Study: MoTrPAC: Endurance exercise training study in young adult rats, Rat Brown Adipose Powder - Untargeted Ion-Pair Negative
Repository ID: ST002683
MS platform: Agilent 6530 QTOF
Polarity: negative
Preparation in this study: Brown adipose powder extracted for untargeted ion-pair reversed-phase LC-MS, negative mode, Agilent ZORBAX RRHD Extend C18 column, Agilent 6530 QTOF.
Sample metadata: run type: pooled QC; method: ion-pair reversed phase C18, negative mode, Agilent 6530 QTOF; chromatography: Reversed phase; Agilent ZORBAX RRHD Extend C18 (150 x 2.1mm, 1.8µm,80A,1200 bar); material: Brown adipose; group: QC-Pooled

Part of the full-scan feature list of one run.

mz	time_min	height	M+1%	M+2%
525.018	13.40	3.4e3	-	-
668.031	13.40	2.9e3	-	-
686.049	13.40	2.5e3	-	-
598.036	13.40	2.1e3	-	-
647.031	13.42	5.6e3	-	-
611.029	13.42	5.0e3	-	-
577.029	13.42	4.6e3	51	-
855.054	13.42	3.2e3	-	-
690.043	13.42	2.7e3	-	-
651.030	13.43	7.0e3	-	-
535.014	13.43	4.3e3	-	-
849.055	13.43	3.5e3	-	-
837.050	13.43	3.4e3	-	-
688.046	13.43	2.7e3	-	-
487.009	13.43	2.7e3	-	-
901.064	13.43	2.1e3	-	-
566.024	13.43	2.1e3	-	-
891.055	13.43	2.0e3	-	-
684.239	13.45	7.7e3	45	-
769.216	13.45	6.6e3	-	-
623.028	13.45	5.2e3	-	-
458.240	13.45	5.0e3	35	-
639.036	13.45	5.0e3	59	-
803.046	13.45	4.9e3	-	-
775.043	13.45	4.8e3	-	-
807.052	13.45	4.3e3	-	-
617.028	13.45	4.2e3	-	-
939.172	13.45	4.1e3	-	-
819.051	13.45	4.0e3	-	-
851.057	13.45	3.3e3	55	-
841.051	13.45	3.2e3	-	-
859.060	13.45	3.1e3	-	-
1024.149	13.45	3.1e3	-	-
1109.127	13.45	3.0e3	-	-
602.032	13.45	2.7e3	-	-
875.061	13.45	2.7e3	-	-
620.032	13.45	2.6e3	-	-
610.035	13.45	2.5e3	-	-
622.040	13.45	2.3e3	-	-
893.056	13.45	2.3e3	-	-
741.041	13.47	6.3e3	-	-
661.032	13.47	5.9e3	-	-
677.034	13.47	5.9e3	-	-
755.043	13.47	5.6e3	-	-
777.041	13.47	5.2e3	-	-
649.030	13.47	5.1e3	53	-
761.042	13.47	4.8e3	-	-
892.211	13.47	4.5e3	51	-
854.194	13.47	4.4e3	48	-
799.047	13.47	4.3e3	50	-
533.012	13.47	4.2e3	-	-
603.020	13.47	4.1e3	-	-
835.052	13.47	4.0e3	-	-
821.053	13.47	3.8e3	-	-
545.019	13.47	3.6e3	-	-
614.028	13.47	3.4e3	-	-
660.041	13.47	3.4e3	-	-
521.015	13.47	3.3e3	-	-
638.035	13.47	3.2e3	-	-
845.059	13.47	3.1e3	-	-
528.067	13.47	3.1e3	-	-
674.041	13.47	3.0e3	-	-
702.041	13.47	2.9e3	-	-
806.052	13.47	2.8e3	-	-
883.058	13.47	2.7e3	-	-
485.011	13.47	2.7e3	-	-
714.035	13.47	2.6e3	-	-
497.014	13.47	2.4e3	-	-
887.065	13.47	2.2e3	-	-
1194.103	13.47	2.1e3	-	-
633.030	13.48	6.4e3	45	74
583.029	13.48	6.3e3	-	-
663.029	13.48	6.1e3	60	-
643.033	13.48	5.9e3	-	-
655.028	13.48	5.5e3	-	-
729.039	13.48	5.5e3	-	-
597.027	13.48	5.4e3	-	-
723.039	13.48	5.3e3	62	-
671.036	13.48	5.2e3	-	-
703.040	13.48	5.1e3	-	-
685.038	13.48	5.1e3	-	-
555.353	13.48	4.5e3	-	-
561.021	13.48	4.5e3	46	-
823.046	13.48	4.2e3	53	-
827.048	13.48	3.9e3	52	97
839.051	13.48	3.3e3	-	-
539.016	13.48	3.3e3	-	-
626.036	13.48	3.3e3	-	-
656.042	13.48	3.3e3	-	-
475.006	13.48	2.9e3	-	-
871.058	13.48	2.8e3	64	-
863.066	13.48	2.7e3	-	-
885.060	13.48	2.4e3	-	-
895.061	13.48	2.1e3	67	-
683.035	13.50	7.0e3	-	-
601.026	13.50	6.4e3	-	-
687.031	13.50	5.5e3	-	-
757.041	13.50	5.3e3	-	-
581.024	13.50	5.1e3	-	-
631.025	13.50	5.1e3	56	-
585.024	13.50	4.6e3	-	-
547.015	13.50	4.2e3	-	-
628.034	13.50	3.9e3	-	-
726.041	13.50	3.6e3	-	-
642.040	13.50	3.0e3	-	-
732.049	13.50	2.8e3	-	-
594.029	13.50	2.8e3	-	-
804.050	13.50	2.5e3	-	-
499.009	13.50	2.1e3	-	-
316.921	13.52	8.6e3	-	-
733.039	13.52	6.4e3	-	-
709.036	13.52	6.2e3	-	-
679.036	13.52	5.6e3	57	-
657.036	13.52	5.4e3	-	-
705.042	13.52	5.3e3	54	-
599.018	13.52	5.3e3	46	-
667.033	13.52	5.1e3	56	-
749.045	13.52	5.1e3	-	-
783.050	13.52	5.0e3	-	-
805.048	13.52	4.8e3	-	-
717.039	13.52	4.6e3	-	-
767.047	13.52	4.6e3	62	-
573.016	13.52	4.4e3	-	-
815.051	13.52	3.8e3	-	-
825.056	13.52	3.6e3	-	-
843.058	13.52	3.5e3	-	-
662.040	13.52	3.4e3	-	-
869.061	13.52	3.2e3	-	-
606.027	13.52	3.0e3	-	-
877.056	13.52	2.6e3	-	-
919.053	13.52	2.3e3	51	-
697.040	13.53	6.6e3	-	-
619.025	13.53	6.3e3	-	-
719.036	13.53	5.6e3	-	-
689.036	13.53	5.5e3	-	-
739.041	13.53	5.3e3	-	-
691.036	13.53	5.2e3	63	-
785.046	13.53	5.0e3	-	-
773.045	13.53	4.9e3	-	-
801.048	13.53	4.8e3	-	-
551.018	13.53	4.5e3	-	-
809.045	13.53	4.1e3	-	-
742.047	13.53	3.8e3	-	-
523.005	13.53	3.7e3	-	-
646.034	13.53	3.5e3	-	-
648.032	13.53	3.2e3	-	-
861.065	13.53	3.1e3	-	-
513.012	13.53	3.0e3	-	-
712.045	13.53	3.0e3	-	-
483.007	13.53	2.6e3	-	-
820.058	13.53	2.6e3	-	-
637.025	13.55	6.3e3	-	-
725.037	13.55	6.2e3	-	-
629.030	13.55	5.9e3	-	-
751.039	13.55	5.8e3	-	-
675.035	13.55	5.8e3	65	-
779.048	13.55	5.3e3	-	-
464.302	13.55	5.2e3	-	-
527.298	13.55	4.9e3	31	-
797.048	13.55	4.5e3	-	-
322.170	13.55	4.2e3	-	-
567.015	13.55	4.0e3	-	-
817.056	13.55	3.9e3	-	-
684.038	13.55	3.3e3	-	-
672.040	13.55	3.1e3	-	-
682.031	13.55	2.9e3	-	-
778.044	13.55	2.9e3	-	-
865.061	13.55	2.8e3	-	-
596.034	13.55	2.6e3	-	-
598.030	13.55	2.5e3	-	-
877.071	13.55	2.4e3	-	-
800.058	13.55	2.3e3	-	-
848.058	13.55	2.2e3	-	-
584.025	13.55	2.0e3	-	-
241.145	13.57	7.0e3	-	-
747.043	13.57	5.9e3	-	-
713.033	13.57	5.8e3	-	-
705.034	13.57	5.4e3	-	-
791.045	13.57	4.8e3	59	103
735.044	13.57	4.8e3	61	101
781.048	13.57	4.7e3	52	-
795.047	13.57	4.3e3	-	-
670.041	13.57	3.7e3	-	-
718.044	13.57	3.1e3	-	-
509.011	13.57	2.7e3	-	-
458.995	13.57	2.3e3	-	-
622.030	13.57	2.1e3	-	-
695.033	13.58	6.2e3	56	-
727.035	13.58	6.1e3	61	-
699.037	13.58	5.1e3	57	-
577.017	13.58	4.3e3	-	-
666.032	13.58	3.4e3	-	-
616.033	13.58	2.6e3	-	-
525.006	13.58	2.3e3	-	-
636.031	13.58	2.3e3	-	-
485.004	13.58	2.0e3	-	-
416.276	13.58	2.0e3	-	-
715.037	13.60	6.6e3	45	-
743.041	13.60	5.8e3	-	-
703.052	13.60	5.6e3	-	-
